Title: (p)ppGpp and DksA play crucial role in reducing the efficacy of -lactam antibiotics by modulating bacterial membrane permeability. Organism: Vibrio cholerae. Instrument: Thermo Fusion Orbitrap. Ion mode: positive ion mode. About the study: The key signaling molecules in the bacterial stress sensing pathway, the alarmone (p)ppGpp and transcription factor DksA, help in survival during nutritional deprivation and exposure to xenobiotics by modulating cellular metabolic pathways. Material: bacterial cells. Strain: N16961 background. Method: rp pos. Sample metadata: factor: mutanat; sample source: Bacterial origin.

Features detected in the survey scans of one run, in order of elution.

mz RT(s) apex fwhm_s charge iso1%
136.105 483 8.0e3 151 - -
104.079 483 6.0e3 14 - -
205.122 483 5.4e3 57 - -
198.037 483 5.2e3 14 - -
142.035 483 4.8e3 23 - -
289.238 483 4.4e3 16 - -
696.438 485 3.2e4 5 - -
362.191 485 3.1e4 5 - -
479.278 485 1.6e4 12 - -
457.264 485 1.3e4 9 - -
476.769 485 1.2e4 9 - -
325.222 485 1.2e4 7 - -
70.981 485 6.3e3 133 - -
311.256 485 5.9e3 27 - -
365.106 485 5.6e3 50 - -
621.828 485 5.2e3 7 - -
288.253 486 3.3e4 12 - -
501.260 486 2.7e4 9 2 37
498.782 486 2.4e4 11 - -
209.078 486 4.3e3 12 - -
518.317 488 1.5e4 9 - -
149.096 488 1.1e4 14 - -
694.373 488 1.1e4 11 - -
181.084 488 1.0e4 62 - -
185.081 488 6.7e3 12 - -
143.997 488 6.2e3 85 - -
207.159 488 4.4e3 21 - -
423.737 490 3.5e4 7 - -
426.215 490 3.2e4 5 - -
501.291 490 2.5e4 11 2 45
441.307 490 1.8e4 7 - -
415.224 490 1.3e4 7 - -
134.038 490 5.1e3 16 - -
318.145 490 5.0e3 16 - -
523.304 492 3.5e4 12 2 47
164.105 492 2.2e4 11 - -
540.330 492 1.3e4 9 - -
244.227 492 1.1e4 21 - -
273.167 494 2.3e4 18 - -
426.246 494 2.0e4 11 - -
